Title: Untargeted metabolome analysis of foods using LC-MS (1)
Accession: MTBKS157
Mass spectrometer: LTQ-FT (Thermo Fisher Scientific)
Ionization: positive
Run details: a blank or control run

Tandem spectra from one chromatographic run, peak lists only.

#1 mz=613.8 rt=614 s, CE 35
568.6  100
586.0  56
596.5  32

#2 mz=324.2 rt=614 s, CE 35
269.3  100
268.2  22
213.1  4

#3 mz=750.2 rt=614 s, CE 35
729.7  100

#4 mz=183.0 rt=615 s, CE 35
141.8  100

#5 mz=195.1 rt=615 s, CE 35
138.1  100
153.9  24
89.0  14
176.7  9
95.3  7
106.9  6
177.3  5
139.0  5

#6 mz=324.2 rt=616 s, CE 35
269.3  100
268.2  23
213.1  7

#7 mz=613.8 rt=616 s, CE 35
309.2  100

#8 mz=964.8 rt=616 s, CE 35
901.6  100
355.1  65
964.5  57
648.1  28

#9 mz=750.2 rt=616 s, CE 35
722.4  100
704.3  25

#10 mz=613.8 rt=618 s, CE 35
542.6  100
356.3  77
398.7  24

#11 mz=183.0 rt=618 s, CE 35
141.9  100

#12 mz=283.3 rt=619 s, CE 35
265.3  100
247.2  74
262.1  28
198.9  21
195.0  19
164.9  17
205.3  17
89.0  14
133.1  13
227.1  12
177.1  11
241.1  11
135.0  11
222.7  7
150.9  7
241.8  5
120.8  5
274.5  4

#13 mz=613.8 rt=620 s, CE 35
604.7  100
397.1  69
268.1  39
240.7  27
594.9  24

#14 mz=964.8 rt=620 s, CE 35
453.6  100

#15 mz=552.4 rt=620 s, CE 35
497.6  100
510.1  71

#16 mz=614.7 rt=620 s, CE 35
597.1  100
573.1  41
365.4  13
581.2  11

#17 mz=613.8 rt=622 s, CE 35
455.5  100
286.0  79
596.0  51
204.5  45

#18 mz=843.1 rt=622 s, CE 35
227.6  100

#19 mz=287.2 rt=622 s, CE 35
225.1  100
118.9  85
241.2  68
251.3  63
203.2  56
269.6  49

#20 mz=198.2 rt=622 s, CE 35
138.9  100
83.0  69
124.9  51
156.9  47
180.0  41
70.7  35
107.1  34
198.0  30
96.0  30
80.9  28
114.1  27
102.0  25
94.9  19
142.1  18
97.0  17
129.1  15
84.8  14
121.9  9

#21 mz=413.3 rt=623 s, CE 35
301.3  100
395.5  11
177.5  10
188.9  6
231.4  5

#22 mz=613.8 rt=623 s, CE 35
585.9  100
596.0  89
501.0  79
567.6  64
397.0  44

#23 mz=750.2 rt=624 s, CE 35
713.8  100

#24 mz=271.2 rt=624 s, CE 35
183.0  100
146.9  89
235.4  87
253.4  83
224.8  80
252.8  69
229.4  64
248.0  55
185.3  48
143.0  38
211.0  22

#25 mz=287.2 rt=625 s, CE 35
189.2  100
225.0  83
241.0  49
226.0  36
162.9  34
243.4  32
268.8  23

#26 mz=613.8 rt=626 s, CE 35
284.8  100

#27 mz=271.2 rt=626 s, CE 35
252.7  100
173.5  92
197.0  88
271.4  53
229.1  51
242.5  39
262.1  16

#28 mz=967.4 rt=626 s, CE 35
910.1  100
584.4  37

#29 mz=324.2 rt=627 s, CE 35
268.2  100
212.1  5

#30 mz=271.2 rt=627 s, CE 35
229.3  100
230.0  39
171.3  25
209.1  21

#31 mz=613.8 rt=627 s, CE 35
594.9  100
431.1  88
595.9  31
473.7  31
568.7  24

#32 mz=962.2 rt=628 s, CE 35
531.4  100
268.8  65
925.5  40

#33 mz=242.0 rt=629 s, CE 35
200.9  100
218.5  15

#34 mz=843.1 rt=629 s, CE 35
660.2  100
643.0  65

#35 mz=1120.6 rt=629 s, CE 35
631.0  100
550.8  89

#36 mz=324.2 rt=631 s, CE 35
268.2  100

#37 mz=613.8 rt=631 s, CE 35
548.9  100
595.8  51
541.9  32
555.0  21

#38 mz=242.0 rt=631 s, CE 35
200.8  100
172.1  12
171.3  8
142.2  4

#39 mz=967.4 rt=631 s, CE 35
644.2  100

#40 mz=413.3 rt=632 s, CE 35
302.3  100
233.1  69

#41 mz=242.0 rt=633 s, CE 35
200.9  100

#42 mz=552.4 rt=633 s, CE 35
530.8  100
477.9  35

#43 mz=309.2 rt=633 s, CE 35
291.2  100
284.7  53
169.0  44
267.2  40
162.8  24
268.0  17
180.1  13

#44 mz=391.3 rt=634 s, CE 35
280.0  100
374.1  85
150.1  84
303.0  65
374.9  35
261.0  18

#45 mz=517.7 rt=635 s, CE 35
305.4  100
347.3  97

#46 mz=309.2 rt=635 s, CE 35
291.0  100
268.2  53
137.1  22
300.8  19
193.0  17
292.1  16
111.0  15
221.2  13
237.5  13
250.2  11

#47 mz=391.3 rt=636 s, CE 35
280.0  100
150.1  83
374.0  68
167.0  37
149.0  36
168.0  33

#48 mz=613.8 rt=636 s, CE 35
525.2  100
526.7  45
337.0  17

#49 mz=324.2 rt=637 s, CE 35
269.2  100
268.1  28

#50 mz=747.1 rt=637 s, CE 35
655.2  100
679.1  27

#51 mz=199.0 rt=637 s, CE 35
180.9  100
158.0  82
111.2  35
160.9  35
96.1  30
120.9  30
83.1  29
97.1  26
84.2  23
94.9  22
128.3  22
111.9  19
79.9  17
163.3  17
81.3  14
88.2  13
93.1  9
153.0  9

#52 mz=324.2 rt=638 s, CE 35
269.3  100
268.4  51
213.2  7
307.6  4

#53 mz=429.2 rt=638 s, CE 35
175.2  100
280.7  96
411.1  62
313.9  36
241.3  31
385.0  27
217.2  16

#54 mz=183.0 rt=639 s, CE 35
142.0  100

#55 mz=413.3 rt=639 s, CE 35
301.2  100
396.1  51
367.5  31
373.3  14

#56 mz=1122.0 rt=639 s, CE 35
870.0  100
990.0  85
1122.2  65
990.9  58
878.2  57
890.1  39
663.2  22
977.6  21
677.9  19

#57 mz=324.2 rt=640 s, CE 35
269.2  100
268.0  19

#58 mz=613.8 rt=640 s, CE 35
473.3  100
359.1  45

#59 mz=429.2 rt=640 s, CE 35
411.3  100
357.0  66
316.2  55
162.9  35
154.6  30
306.9  24
287.1  17

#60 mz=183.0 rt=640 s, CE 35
141.9  100
164.9  5

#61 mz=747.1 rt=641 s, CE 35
241.6  100

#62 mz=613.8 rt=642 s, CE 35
505.9  100
299.9  72
595.6  63

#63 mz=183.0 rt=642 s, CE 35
141.8  100

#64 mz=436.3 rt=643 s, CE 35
391.3  100
390.7  40
415.9  12
319.1  10

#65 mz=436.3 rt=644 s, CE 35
391.1  100
390.5  17

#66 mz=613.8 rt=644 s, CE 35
554.8  100

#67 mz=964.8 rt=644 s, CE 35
361.3  100
447.2  55

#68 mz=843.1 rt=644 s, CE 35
776.9  100
334.4  42
513.2  17
506.3  11

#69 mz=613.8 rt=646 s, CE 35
523.2  100

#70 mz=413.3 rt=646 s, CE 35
301.3  100
395.0  16
369.1  13

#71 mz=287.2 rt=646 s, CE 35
223.2  100
269.2  91
175.0  88
198.8  81
245.8  80
161.0  67
225.2  52
163.0  36
241.4  33

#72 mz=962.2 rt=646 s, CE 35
541.9  100

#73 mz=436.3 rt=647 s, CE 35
390.7  100
391.3  64
378.4  8
260.4  8
149.2  6
161.2  4

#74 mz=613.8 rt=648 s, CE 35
562.1  100
196.9  98
